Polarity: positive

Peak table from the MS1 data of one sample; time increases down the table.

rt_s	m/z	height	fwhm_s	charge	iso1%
280	521.192	2.3e1	2	-	-
280	520.181	6.5e1	3	-	-
280	323.127	6.5e1	2	-	-
281	787.199	6.2e1	3	-	-
281	625.162	2.5e1	6	-	-
282	141.958	4.2e1	22	-	-
282	148.050	3.1e1	3	-	-
283	360.151	1.7e1	4	-	-
284	464.119	7.2e1	3	-	-
284	157.997	1.5e1	2	-	-
284	111.981	2.1e1	4	-	-
284	485.098	1.2e1	3	-	-
285	110.016	1.5e1	8	-	-
285	578.152	1.4e1	9	-	-
285	656.184	1.1e1	3	-	-
286	655.189	2.4e1	3	-	-
286	479.118	6.9e1	3	-	-
286	113.964	6.1e1	40	-	-
287	114.967	1.4e1	6	-	-
287	112.017	1.7e1	6	-	-
287	112.959	1.3e1	7	-	-
288	111.986	2.0e1	4	-	-
288	111.018	4.1e1	37	-	-
288	171.994	1.6e1	8	-	-
290	154.995	1.3e1	5	-	-
290	207.062	2.8e1	2	-	-
290	225.075	1.1e1	3	-	-
291	375.006	6.9e1	3	1	15
291	854.135	4.4e1	4	-	-
291	678.081	2.8e1	2	-	-
291	428.070	2.2e1	3	-	-
292	795.117	6.2e1	4	-	-
292	763.184	5.7e1	4	-	-
292	177.055	5.1e1	4	-	-
292	800.184	2.3e1	4	-	-
292	1511.382	1.8e1	3	-	-
292	1572.401	1.4e1	3	-	-
293	769.199	1.4e1	4	-	-
294	773.763	2.5e1	5	-	-
294	414.056	1.8e1	4	-	-
294	141.960	3.8e1	4	-	-
295	385.121	6.3e1	4	-	-
295	111.981	1.8e1	10	-	-
295	596.165	1.7e1	9	-	-
295	348.083	1.7e1	3	-	-
295	542.171	1.2e1	3	-	-
296	301.072	4.7e1	3	-	-
296	145.932	1.3e1	4	-	-
297	175.152	2.7e1	3	-	-
297	112.012	1.8e1	9	-	-
298	579.168	3.6e1	4	-	-
298	581.149	2.9e1	5	-	-
298	578.158	1.8e1	4	-	-
298	157.999	1.3e1	7	-	-
298	182.191	4.2e1	4	-	-
298	111.019	4.1e1	11	-	-
298	401.141	1.4e1	4	-	-
299	130.003	1.2e1	6	-	-
299	141.958	4.6e1	13	-	-
299	347.076	3.9e1	3	-	-
300	671.188	4.9e1	5	-	-
301	112.016	1.7e1	5	-	-
301	158.003	1.6e1	5	-	-
301	115.966	1.5e1	11	-	-
302	111.986	2.0e1	3	-	-
302	189.084	1.7e1	3	-	-
303	128.951	5.7e1	40	-	-
303	209.150	5.0e1	5	-	-
303	371.207	3.8e1	3	-	-
303	624.261	1.7e1	4	-	-
304	655.182	5.7e1	3	-	-
304	331.082	2.9e1	3	-	-
304	100.505	1.4e1	8	-	-
305	595.163	4.2e1	6	-	-
305	596.279	1.9e1	3	-	-
306	347.071	5.0e1	3	-	-
306	509.125	4.2e1	4	-	-
307	307.092	3.0e1	4	-	-
307	594.260	2.8e1	5	-	-
307	442.226	2.4e1	2	-	-
307	479.111	1.5e1	4	-	-
308	552.248	2.3e1	4	-	-
308	177.056	1.5e1	5	-	-
308	115.961	1.4e1	5	-	-
308	570.176	1.4e1	3	-	-
308	317.031	3.2e1	5	-	-
308	191.143	1.8e1	4	-	-
309	393.197	2.4e1	3	-	-
309	110.017	1.5e1	5	-	-
309	114.971	1.2e1	3	-	-
310	773.225	3.5e1	4	-	-
311	801.212	6.3e1	4	-	-
311	112.959	1.4e1	14	-	-
311	186.956	4.2e1	6	-	-
311	171.993	1.6e1	3	-	-
312	128.954	6.5e1	4	-	-
312	336.182	1.9e1	4	-	-
313	115.966	1.6e1	7	-	-
313	130.966	6.2e1	39	-	-
313	111.982	2.1e1	6	-	-
314	801.228	1.3e1	3	-	-
314	182.983	1.1e1	2	-	-
315	263.970	2.2e1	3	-	-
315	112.016	2.0e1	14	-	-
315	154.993	1.6e1	7	-	-
315	355.092	1.2e1	6	-	-
317	860.185	3.9e1	5	-	-
317	149.023	2.2e1	5	-	-
318	829.178	2.1e1	6	-	-
318	592.045	5.5e1	4	1	39
319	588.070	7.3e1	4	-	-
319	522.236	3.5e1	6	-	-
319	757.187	3.4e1	4	-	-
319	509.131	1.5e1	5	-	-
319	1042.174	1.4e1	3	-	-
320	955.242	2.3e1	4	-	-
320	114.969	1.4e1	8	-	-
323	145.926	1.6e1	3	-	-
324	186.953	3.7e1	15	-	-
324	115.965	1.7e1	8	-	-
325	835.250	2.5e1	4	-	-
325	110.017	1.7e1	4	-	-
325	169.971	1.5e1	6	-	-
325	114.965	1.4e1	7	-	-
327	112.955	1.5e1	8	-	-
327	117.936	1.2e1	6	-	-
327	171.989	1.2e1	4	-	-
327	113.963	7.1e1	36	-	-
328	141.956	4.1e1	7	-	-
328	659.186	5.7e1	5	-	-
328	100.507	1.3e1	11	-	-
330	744.203	4.9e1	3	-	-
330	111.982	2.7e1	12	-	-
330	175.147	1.9e1	3	-	-
331	141.960	4.8e1	5	-	-
331	110.017	1.8e1	7	-	-
331	171.994	1.3e1	9	-	-
331	771.196	3.4e1	3	-	-
332	114.973	1.1e1	9	-	-
332	115.964	1.5e1	2	-	-
333	790.125	1.7e1	3	-	-
334	715.188	3.3e1	4	-	-
334	169.975	1.2e1	5	-	-
334	241.881	1.1e1	3	-	-
334	801.217	4.3e1	4	1	62
335	595.288	2.1e1	4	-	-
335	557.145	1.4e1	3	-	-
337	113.965	6.4e1	5	-	-
337	111.980	1.9e1	6	-	-
337	171.987	1.4e1	7	-	-
337	303.879	1.2e1	5	-	-
338	100.506	1.5e1	5	-	-
338	154.988	1.5e1	3	-	-
339	599.300	4.9e1	3	-	-
339	719.209	5.1e1	5	-	-
341	141.956	5.3e1	15	-	-
341	114.971	1.6e1	5	-	-
343	139.985	1.1e1	3	-	-
343	115.965	2.2e1	12	-	-
343	493.116	1.9e1	6	-	-
345	771.200	7.3e1	3	-	-
345	117.939	1.6e1	3	-	-
346	145.926	1.6e1	5	-	-
347	158.001	1.6e1	6	-	-
348	330.064	1.2e1	3	-	-
349	579.133	7.3e1	4	-	-
349	100.509	1.5e1	7	-	-
350	110.017	2.3e1	14	-	-
350	114.973	1.3e1	3	-	-
350	719.204	1.5e1	4	-	-
350	754.239	1.2e1	4	-	-
351	171.989	1.1e1	3	-	-
352	182.967	1.2e1	5	-	-
352	141.962	4.7e1	4	-	-
352	145.928	1.3e1	4	-	-
353	111.983	2.5e1	15	-	-
353	115.963	2.0e1	3	-	-
354	117.956	1.2e1	3	-	-
355	121.029	1.7e1	4	-	-
357	159.965	1.2e1	4	-	-
358	145.929	2.0e1	4	-	-
358	110.015	1.9e1	11	-	-
358	169.978	1.9e1	6	-	-
359	1705.615	1.4e1	4	-	-
359	141.960	4.9e1	9	-	-
360	171.989	1.3e1	5	-	-
360	115.962	2.0e1	7	-	-
362	114.964	1.2e1	2	-	-
363	631.166	1.6e1	4	-	-
364	111.984	1.8e1	11	-	-
365	171.990	1.4e1	4	-	-
365	186.955	4.8e1	9	-	-
367	169.977	2.1e1	8	-	-
367	671.192	2.1e1	6	-	-
367	331.081	1.9e1	4	-	-
368	158.002	1.5e1	5	-	-
369	145.931	1.7e1	9	-	-
369	128.952	7.0e1	15	-	-
370	159.963	1.6e1	11	-	-
370	169.979	2.1e1	7	-	-
371	114.968	1.1e1	5	-	-
372	111.988	2.1e1	6	-	-
372	128.949	5.4e1	4	-	-
373	139.982	1.2e1	4	-	-
374	479.126	1.4e1	4	-	-
374	801.206	1.1e1	7	-	-
376	115.964	1.8e1	8	-	-
376	111.524	1.5e1	3	-	-
377	100.509	1.7e1	11	-	-
377	111.984	2.4e1	4	-	-
378	399.196	4.7e1	4	-	-
378	689.202	3.3e1	3	-	-
379	141.956	4.3e1	4	-	-
379	161.130	2.7e1	4	-	-
380	481.313	4.5e1	3	-	-
380	714.277	2.3e1	5	-	-
380	159.962	1.8e1	9	-	-
380	139.989	1.2e1	6	-	-
380	413.142	1.2e1	3	-	-
381	169.976	1.7e1	4	-	-
381	139.986	1.3e1	6	-	-
381	171.993	1.8e1	6	-	-
382	613.152	1.5e1	4	-	-
383	478.141	2.1e1	3	-	-
383	143.958	1.4e1	7	-	-
384	778.221	3.4e1	4	-	-
385	255.213	2.4e1	3	-	-
385	832.156	1.8e1	4	-	-
385	833.182	1.4e1	5	-	-
385	547.282	3.8e1	4	-	-
385	100.506	2.0e1	8	-	-
386	873.159	5.4e1	6	-	-
387	111.981	2.5e1	14	-	-
387	115.967	2.0e1	7	-	-
388	111.519	1.2e1	4	-	-
389	419.093	4.3e1	4	-	-
389	241.883	1.4e1	8	-	-
389	166.087	1.3e1	4	-	-
391	112.959	1.7e1	6	-	-
392	114.971	1.5e1	4	-	-
393	100.507	1.8e1	9	-	-
394	186.959	5.8e1	5	-	-
394	141.960	5.6e1	21	-	-
394	156.960	1.1e1	3	-	-
394	154.988	1.7e1	7	-	-
395	115.966	1.7e1	8	-	-
395	159.960	1.5e1	5	-	-
397	549.304	4.5e1	5	-	-
397	567.305	2.5e1	3	-	-
397	800.281	2.0e1	4	1	70
397	114.969	1.7e1	6	-	-
397	157.996	1.3e1	3	-	-
398	315.230	2.5e1	3	-	-
399	171.992	1.7e1	7	-	-
399	112.955	1.6e1	4	-	-
399	182.978	1.8e1	4	-	-
399	236.945	1.2e1	4	-	-
400	156.965	1.7e1	5	-	-
401	128.951	6.7e1	36	-	-
402	112.960	1.8e1	13	-	-
402	154.992	1.7e1	5	-	-
403	158.004	1.8e1	5	-	-
404	145.936	1.7e1	5	-	-
404	171.989	1.6e1	10	-	-
405	111.520	1.2e1	5	-	-
407	141.958	5.0e1	9	-	-
407	184.981	1.6e1	3	-	-
407	111.980	2.9e1	5	-	-
410	143.954	1.5e1	4	-	-
411	186.952	4.5e1	3	-	-
412	139.990	1.4e1	5	-	-
414	130.966	6.8e1	5	-	-
415	112.015	3.6e1	42	-	-
417	115.963	2.3e1	11	-	-
418	158.000	1.3e1	6	-	-
420	171.992	1.7e1	4	-	-
420	112.958	1.7e1	12	-	-
420	111.517	1.2e1	8	-	-
420	616.272	1.4e1	5	-	-
421	139.985	2.0e1	6	-	-
421	156.967	1.7e1	4	-	-
422	156.971	1.4e1	4	-	-
424	111.984	2.6e1	6	-	-
424	599.279	1.8e1	4	-	-
424	332.086	5.1e1	4	1	22
425	100.509	1.8e1	5	-	-
426	128.950	6.3e1	10	-	-
426	111.979	2.5e1	5	-	-
426	143.955	1.3e1	5	-	-
427	100.508	2.0e1	11	-	-
427	114.971	1.8e1	14	-	-
427	154.987	1.6e1	4	-	-
428	186.957	5.4e1	18	-	-
428	711.363	5.2e1	5	-	-
429	383.153	5.1e1	4	-	-
429	360.276	4.8e1	4	-	-
429	257.191	2.2e1	6	-	-
429	177.125	1.3e1	6	-	-
429	145.921	1.2e1	4	-	-
429	352.220	6.7e1	3	-	-
429	159.116	2.3e1	4	-	-
430	235.165	1.9e1	6	-	-
430	267.059	2.2e1	7	-	-
430	367.174	2.1e1	4	-	-
431	115.960	1.6e1	4	-	-
432	497.146	2.2e1	7	-	-
433	156.964	1.3e1	5	-	-
434	113.963	6.8e1	31	-	-
434	139.983	1.8e1	5	-	-
435	111.982	2.7e1	17	-	-
435	112.956	2.0e1	14	-	-
435	145.931	1.7e1	3	-	-
436	154.988	1.9e1	8	-	-
436	169.975	1.8e1	3	-	-
436	128.951	6.2e1	19	-	-
437	117.934	1.2e1	9	-	-
437	171.994	1.2e1	3	-	-
438	528.153	2.8e1	4	-	-
438	139.986	1.7e1	8	-	-
439	115.964	2.3e1	11	-	-
439	156.966	1.4e1	7	-	-
439	158.002	1.2e1	8	-	-
441	186.956	6.4e1	24	-	-
441	169.972	1.9e1	3	-	-
441	141.958	5.0e1	14	-	-
441	110.016	2.8e1	38	-	-
444	139.990	1.7e1	6	-	-
444	117.935	1.2e1	5	-	-
445	143.960	2.1e1	5	-	-
445	114.967	1.4e1	13	-	-
445	258.889	1.3e1	5	-	-
445	184.984	1.3e1	5	-	-
446	143.956	1.4e1	4	-	-
447	112.014	5.0e1	33	-	-
448	154.989	2.4e1	5	-	-
448	156.963	1.3e1	4	-	-
449	115.967	2.5e1	10	-	-
450	128.952	6.3e1	22	-	-
450	241.882	1.2e1	5	-	-
451	147.118	3.6e1	8	-	-
451	112.958	2.5e1	9	-	-
451	100.508	2.3e1	15	-	-
451	111.519	1.3e1	8	-	-
453	111.981	2.8e1	4	-	-
453	251.122	1.6e1	2	-	-
453	117.958	1.4e1	8	-	-
454	366.144	5.9e1	4	1	39
454	141.956	4.0e1	3	-	-
454	362.285	3.6e1	7	-	-
454	213.145	2.5e1	6	-	-
455	714.385	7.5e1	4	-	-
455	307.087	7.4e1	6	-	-
455	296.224	4.1e1	5	-	-
455	387.170	3.9e1	5	-	-
455	348.278	1.8e1	4	-	-
455	266.057	7.0e1	7	-	-
455	149.131	5.5e1	8	-	-
455	612.282	1.8e1	5	-	-
455	100.505	1.8e1	7	-	-
456	387.162	3.9e1	10	-	-
456	147.112	2.0e1	4	-	-
456	386.168	1.8e1	4	-	-
456	154.993	1.3e1	6	-	-
456	159.115	2.8e1	4	-	-
456	241.878	1.8e1	2	-	-
456	716.405	1.3e1	4	-	-
457	171.992	1.3e1	3	-	-
457	141.961	4.3e1	3	-	-
459	600.320	2.5e1	3	-	-
460	270.084	2.2e1	4	-	-
460	121.100	2.1e1	5	-	-
460	115.072	1.2e1	4	-	-
460	133.101	3.4e1	7	-	-
460	135.116	2.6e1	6	-	-
461	119.085	2.8e1	9	-	-
461	139.983	1.5e1	4	-	-
461	271.082	7.5e1	6	1	18
461	180.146	6.3e1	5	-	-
461	137.132	3.3e1	6	-	-
461	538.157	1.4e1	4	-	-
462	141.958	5.0e1	8	-	-
463	237.146	7.1e1	7	-	-
463	184.979	1.6e1	7	-	-
463	105.067	1.5e1	4	-	-
463	749.286	1.4e1	5	-	-
463	268.076	3.7e1	6	-	-
463	143.960	1.8e1	8	-	-
463	171.986	1.1e1	3	-	-
464	280.093	2.2e1	4	-	-
465	145.928	1.4e1	5	-	-
466	112.960	1.9e1	3	-	-
466	121.098	1.3e1	3	-	-
467	100.508	2.6e1	9	-	-
469	169.982	1.6e1	4	-	-
469	110.018	2.7e1	19	-	-
469	182.986	1.7e1	3	-	-
469	114.971	1.3e1	8	-	-
470	186.953	6.6e1	4	-	-
470	115.968	2.4e1	7	-	-
470	111.518	1.6e1	12	-	-
